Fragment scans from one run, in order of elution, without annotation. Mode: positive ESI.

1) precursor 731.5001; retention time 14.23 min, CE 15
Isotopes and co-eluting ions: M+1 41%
strong (>30%): 731.500
weak (<5%): 97.103 103.079 107.088 123.080 161.095 198.079 266.245 301.180 321.332 330.021 333.209 365.191 369.351 424.375 457.231 473.286 473.354 475.346 479.084 479.304 511.610 557.348 575.375 610.472 701.534 721.838 723.249

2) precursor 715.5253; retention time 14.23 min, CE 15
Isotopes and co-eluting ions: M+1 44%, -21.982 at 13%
strong (>30%): 715.526
weak (<5%): 171.112 315.197 333.201 333.209 334.201 335.213 335.222 346.874 384.333 405.312 423.313 518.340 520.021 521.855 563.632 656.556

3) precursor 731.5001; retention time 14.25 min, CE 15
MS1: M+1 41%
strong (>30%): 731.499
weak (<5%): 85.101 105.071 147.120 153.054 169.124 227.198 277.216 313.272 349.198 363.176 365.188 365.196 392.818 440.379 472.415 475.346 477.323 492.589 539.797 563.458 565.123 586.827 661.979 671.710 685.039 691.444 716.537

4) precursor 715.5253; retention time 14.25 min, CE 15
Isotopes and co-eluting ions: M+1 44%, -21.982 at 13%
strong (>30%): 715.525
medium (5-30%): 333.203
weak (<5%): 87.043 175.138 185.137 334.204 335.218 405.317 435.144 459.348 519.268 612.096 618.065 636.385 662.373 675.531 702.189

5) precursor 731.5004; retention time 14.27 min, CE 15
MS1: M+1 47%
strong (>30%): 731.500
weak (<5%): 79.054 132.091 137.132 192.978 205.193 222.053 243.182 275.197 365.194 420.816 461.326 468.813 477.263 477.354 479.732 497.289 498.310 545.049 587.469 588.479 620.071 655.517 657.769 670.896 678.098 696.927 720.534

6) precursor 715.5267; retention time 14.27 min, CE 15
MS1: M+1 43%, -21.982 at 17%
strong (>30%): 715.526
medium (5-30%): 333.203
weak (<5%): 93.071 135.117 233.233 334.204 335.218 336.224 351.180 405.313 406.319 412.203 445.471 457.832 489.372 536.326 574.566 589.432 596.422 615.494 617.450 696.391 710.530

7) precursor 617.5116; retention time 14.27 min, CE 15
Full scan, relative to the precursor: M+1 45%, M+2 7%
strong (>30%): 264.268 617.509
medium (5-30%): 250.254 252.271 265.270 282.280
weak (<5%): 600.603

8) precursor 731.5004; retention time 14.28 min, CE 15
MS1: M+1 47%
strong (>30%): 731.500
weak (<5%): 95.085 123.119 131.085 133.102 269.189 275.203 277.219 349.180 362.237 365.191 365.200 369.353 458.494 465.392 467.365 475.335 477.354 555.758 587.460 601.974 603.452 712.602 714.590 715.588 724.244 724.384 728.546

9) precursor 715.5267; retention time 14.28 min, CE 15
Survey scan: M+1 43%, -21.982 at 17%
strong (>30%): 715.525
medium (5-30%): 333.202
weak (<5%): 109.098 129.068 334.206 335.218 336.214 349.196 367.342 369.357 377.305 386.282 405.311 463.300 494.450 555.194 577.419

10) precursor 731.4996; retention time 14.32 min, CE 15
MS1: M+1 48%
strong (>30%): 731.499
weak (<5%): 79.057 217.934 269.999 291.235 314.280 318.218 319.302 337.272 349.209 365.191 367.213 388.208 448.785 473.294 522.888 536.105 575.098 590.402 591.490 634.838 636.663 678.291 705.360 715.282 715.539 717.210 727.578

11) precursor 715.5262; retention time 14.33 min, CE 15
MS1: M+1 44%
strong (>30%): 715.526
medium (5-30%): 333.203
weak (<5%): 158.109 334.205 335.211 335.218 337.231 347.185 351.203 360.297 405.315 406.311 431.345 463.335 485.298 563.404 585.350 604.321 608.264 625.418 637.297 648.173 692.383

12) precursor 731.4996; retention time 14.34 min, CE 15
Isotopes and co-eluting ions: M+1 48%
strong (>30%): 731.500
weak (<5%): 195.102 232.114 236.073 241.131 275.205 299.274 331.188 333.243 349.199 365.192 366.203 389.201 416.273 439.377 556.503 561.467 587.900 597.207 604.005 610.477 622.672 640.473 660.245 670.830 686.271 690.652 715.513

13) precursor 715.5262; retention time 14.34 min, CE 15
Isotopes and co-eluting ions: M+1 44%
strong (>30%): 715.524
medium (5-30%): 333.202
weak (<5%): 107.086 133.083 201.119 206.157 233.228 333.411 334.199 334.207 335.220 405.313 417.295 453.744 567.287 607.707 631.410

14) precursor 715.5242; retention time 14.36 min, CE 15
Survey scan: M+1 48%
strong (>30%): 715.526
weak (<5%): 157.101 176.098 185.969 241.199 285.854 307.198 333.198 333.204 334.205 335.214 335.221 405.304 405.318 598.207 645.350 654.110 659.542 665.910 705.074

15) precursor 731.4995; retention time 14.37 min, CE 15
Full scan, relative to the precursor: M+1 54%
strong (>30%): 731.500
weak (<5%): 117.072 163.098 163.112 177.128 275.203 295.171 324.249 363.170 364.294 365.193 367.208 367.220 383.334 404.293 422.253 422.303 439.380 442.423 472.745 475.310 475.340 605.607 614.352 635.478 687.879 705.381 715.539

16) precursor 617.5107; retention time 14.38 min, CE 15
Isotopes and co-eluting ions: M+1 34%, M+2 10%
strong (>30%): 264.268 617.511
medium (5-30%): 265.271
weak (<5%): 250.253 252.268 266.276 268.263 282.278 579.432 588.608

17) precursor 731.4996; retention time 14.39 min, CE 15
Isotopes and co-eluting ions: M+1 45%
strong (>30%): 731.500
weak (<5%): 133.100 167.080 246.006 270.039 272.039 320.099 349.203 365.190 367.208 371.957 422.239 426.128 441.198 475.310 524.471 558.285 579.389 633.827 641.582 646.675 651.374 670.573 670.792 674.335 698.938 713.504 715.527

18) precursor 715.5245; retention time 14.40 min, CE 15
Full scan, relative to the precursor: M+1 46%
strong (>30%): 715.526
medium (5-30%): 333.202
weak (<5%): 86.098 334.202 334.211 335.207 335.218 337.234 351.404 403.105 405.312 405.323 459.264 619.295 629.327 632.209 660.887 713.966

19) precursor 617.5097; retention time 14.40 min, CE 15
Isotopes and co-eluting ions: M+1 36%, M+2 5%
strong (>30%): 264.268 617.511
medium (5-30%): 252.268 265.270 282.279
weak (<5%): 93.069 95.087 107.085 250.256 303.824 354.374 510.248 609.118

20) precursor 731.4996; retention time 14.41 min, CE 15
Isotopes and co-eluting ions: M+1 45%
strong (>30%): 731.502
weak (<5%): 84.081 244.129 263.067 304.206 365.196 365.317 367.209 407.325 434.890 461.946 491.845 523.598 540.959 564.070 566.842 572.286 601.524 619.437 625.492 631.642 638.044 643.153 664.867 683.400 685.888 693.896 715.534

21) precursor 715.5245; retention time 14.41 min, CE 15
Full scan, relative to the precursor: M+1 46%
strong (>30%): 715.526
medium (5-30%): 333.203
weak (<5%): 305.171 334.207 335.218 335.226 405.311 406.312 504.523 648.973

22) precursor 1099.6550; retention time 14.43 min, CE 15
strong (>30%): 1099.651
medium (5-30%): 631.406 717.433 824.493 825.003 890.011 954.164 1086.738 1088.512 1093.413 1094.949 1096.147 1096.827 1097.026 1097.461 1097.959 1098.094

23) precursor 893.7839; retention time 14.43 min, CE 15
strong (>30%): 84.081 86.096 129.102 699.397 717.428 717.932 774.478 824.492 824.999 825.497 845.807 859.669 869.852 877.492 881.120 882.207 884.839 888.206 888.961 889.104 889.151 889.669 890.010 891.793 893.779

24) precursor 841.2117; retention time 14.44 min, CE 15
strong (>30%): 84.080 86.097 129.103 610.318 631.399 631.910 665.373 717.431 757.973 801.234 805.516 824.501 824.547 824.882 829.195 830.500 831.541 836.129 836.628 837.026 839.264 839.325 839.684
medium (5-30%): 525.332 574.865 789.607 824.993 837.097

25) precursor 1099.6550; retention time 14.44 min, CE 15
strong (>30%): 1099.651
medium (5-30%): 717.431 824.499 824.997 890.516 1049.088 1078.264 1095.919 1095.976 1096.725 1096.766 1097.357 1097.499 1097.579 1097.642 1097.871 1097.890 1097.919 1098.112

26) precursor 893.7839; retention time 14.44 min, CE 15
strong (>30%): 84.081 86.096 120.081 129.102 574.864 631.407 699.396 717.429 717.932 718.434 824.494 825.001 880.026 886.218 890.169 890.515 890.594 890.783 891.748 893.785
medium (5-30%): 868.449 874.280 880.788 891.683

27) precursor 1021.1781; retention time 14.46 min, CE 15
strong (>30%): 129.102 717.433 824.502 824.994 1021.181
medium (5-30%): 120.081 631.406 774.477 825.006 890.519 997.566 1009.318 1016.232 1016.823 1017.888 1018.823 1019.023 1019.080 1019.110 1019.421 1019.583

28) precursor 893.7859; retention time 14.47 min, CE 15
strong (>30%): 84.081 120.081 129.103 717.429 717.930 824.493 824.999 890.852 891.598 891.778 893.785
medium (5-30%): 84.045 86.096 773.972 774.474 825.500 870.859 883.028 883.146 890.918 891.017 891.463 891.859 891.887

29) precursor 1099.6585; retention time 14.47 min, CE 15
strong (>30%): 1099.656
medium (5-30%): 631.407 717.428 824.494 825.003 890.015 998.061 1048.089 1048.580 1088.393 1095.644 1097.072 1097.145 1097.447 1098.086

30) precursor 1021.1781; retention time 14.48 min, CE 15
strong (>30%): 824.492 1021.177
medium (5-30%): 129.103 631.409 717.429 824.997 890.008 998.058 999.803 1004.168 1009.170 1014.430 1016.405 1017.688 1018.542 1018.891 1019.156 1019.289

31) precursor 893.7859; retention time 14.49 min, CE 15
strong (>30%): 84.081 86.097 120.081 129.102 342.130 631.911 699.392 717.432 717.933 773.971 774.475 824.496 824.995 825.497 875.907 880.795 881.846 890.016 891.524 891.585 891.648 891.714 893.781

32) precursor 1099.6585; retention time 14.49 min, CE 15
strong (>30%): 1099.654
medium (5-30%): 717.932 824.497 824.996 890.020 890.518 1048.589 1086.498 1086.912 1095.294 1095.963 1097.057 1098.110

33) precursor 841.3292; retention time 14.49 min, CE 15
strong (>30%): 70.065 84.044 84.081 86.097 120.081 129.102 342.132 717.429 717.930 793.376 816.977 824.497 824.996 825.498 830.199 830.260 832.946 835.626 838.919 839.573 839.604 839.801
medium (5-30%): 575.366 594.012 693.724 791.135 826.433 839.377

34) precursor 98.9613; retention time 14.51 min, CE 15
strong (>30%): 79.756

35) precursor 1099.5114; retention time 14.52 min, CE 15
strong (>30%): 717.931 824.498 825.002 890.015 1044.633 1046.944 1048.596 1054.956 1080.529 1095.318 1095.977 1096.337 1097.224 1097.270 1097.720 1097.780 1099.513

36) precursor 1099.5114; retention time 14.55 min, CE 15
strong (>30%): 717.428 1058.538 1064.940 1072.003 1077.041 1077.701 1079.261 1083.821 1084.830 1086.614 1087.157 1092.523 1092.640 1093.290 1096.077 1096.797 1096.871 1096.951 1097.390 1097.654 1097.780 1099.503

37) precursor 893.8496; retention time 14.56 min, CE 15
strong (>30%): 55.087 80.061 80.979 81.928 84.081 91.088 97.957 120.081 129.102 342.130 574.864 699.059 699.393 717.424 717.929 789.479 820.736 824.497 826.114 837.078 840.728 841.641 864.136 870.831 877.243 881.362 890.523 893.844

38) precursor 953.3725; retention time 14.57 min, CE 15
strong (>30%): 86.097 120.082 129.102 273.791 717.430 824.495 825.000 950.635 951.744 953.370
medium (5-30%): 825.500 941.988 946.419 949.765 950.588 950.896 951.215 951.365

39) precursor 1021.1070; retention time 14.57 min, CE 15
strong (>30%): 129.101 717.434 824.492 825.001 857.115 890.018 993.198 994.066 1002.384 1008.363 1009.981 1017.871 1017.895 1018.918 1019.309 1021.093
medium (5-30%): 970.320 987.417 1014.999 1019.118

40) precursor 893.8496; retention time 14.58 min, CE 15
strong (>30%): 84.081 86.065 86.097 120.081 129.103 342.128 717.431 717.935 764.746 824.498 824.991 852.164 876.802 876.853 879.348 880.342 881.979 882.007 882.433 883.037 883.683 890.396 890.711 891.628 891.673 891.911 892.099 892.219

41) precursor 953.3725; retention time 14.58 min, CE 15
strong (>30%): 953.369
medium (5-30%): 86.097 120.081 631.407 717.432 717.927 824.493 825.000 849.005 899.173 912.320 940.552 943.699 944.126 945.168 949.879 950.155 950.440

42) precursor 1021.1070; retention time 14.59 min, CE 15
strong (>30%): 129.103 717.426 717.931 774.476 824.500 824.997 876.496 890.021 908.557 1003.722 1004.227 1006.600 1007.886 1012.926 1016.510 1018.109 1018.349 1018.404 1018.605 1018.848 1018.897 1019.063 1019.400 1019.560 1021.094

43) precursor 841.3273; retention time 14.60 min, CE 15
strong (>30%): 84.081 86.096 120.082 129.102 631.404 717.428 717.933 763.346 798.084 821.450 824.497 824.679 824.993 832.497 835.497 835.807 841.318
medium (5-30%): 80.901 699.391 714.479 714.579 767.098 795.024 819.644 822.426 832.446 837.450 839.438

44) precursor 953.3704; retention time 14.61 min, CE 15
strong (>30%): 129.103 824.498 949.905 951.378 953.367
medium (5-30%): 86.097 717.432 717.932 824.996 890.014 940.051 941.768 941.847 945.510 947.215 950.159 950.289 950.355

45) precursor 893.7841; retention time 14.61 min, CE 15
strong (>30%): 84.081 86.097 120.081 129.102 342.128 631.405 631.912 717.430 717.931 718.433 721.331 773.973 774.476 782.044 824.499 824.999 864.139 870.999 881.829 883.479 884.449 886.598 888.764 888.844 890.591 891.057 891.964 893.780

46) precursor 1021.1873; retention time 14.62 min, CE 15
strong (>30%): 86.098 129.101 631.404 773.975 824.497 825.001 890.517 1004.843 1005.571 1008.043 1011.077 1011.242 1015.830 1017.239 1017.430 1017.491 1018.392 1018.933 1019.019 1019.146 1019.266 1021.178

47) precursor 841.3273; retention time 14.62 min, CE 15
strong (>30%): 84.081 86.096 120.080 129.103 342.129 574.863 699.393 717.424 717.928 773.966 795.894 809.753 814.507 815.439 824.491 824.510 824.997 829.500 830.208 830.384 830.482 838.735 839.115 839.207 839.266 839.354 839.446 839.629

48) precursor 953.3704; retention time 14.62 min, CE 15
strong (>30%): 953.365
medium (5-30%): 86.096 120.080 129.103 631.404 717.430 824.495 825.000 890.519 896.546 911.523 918.138 925.605 929.211 933.358 936.853 941.960 947.890 949.969 950.313 950.629 950.895 951.302 951.454 951.786

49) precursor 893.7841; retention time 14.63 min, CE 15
strong (>30%): 84.081 120.082 129.103 717.430 812.903 824.496 836.268 861.998 864.920 884.854 886.853 888.058 891.533 893.776
medium (5-30%): 631.907 660.888 717.933 755.887 841.003 856.196 869.723 879.737 881.267 885.324 889.897 891.334 891.950 892.245

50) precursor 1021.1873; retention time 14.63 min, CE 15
strong (>30%): 824.497 998.064 1013.619 1018.678 1021.177
medium (5-30%): 129.101 631.404 824.998 959.604 990.120 997.562 999.444 1006.770 1009.174 1009.245 1012.542 1012.655 1014.383 1017.459 1017.943 1018.157

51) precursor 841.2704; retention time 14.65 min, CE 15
strong (>30%): 84.045 84.081 86.096 120.081 129.102 184.801 187.144 263.971 342.131 659.370 699.393 717.431 717.938 765.451 792.978 794.705 806.123 823.438 825.000 830.381 834.761 834.847 836.499 837.251 837.622 838.208 838.452 839.190

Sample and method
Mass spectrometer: Waters SYNAPT G2-S
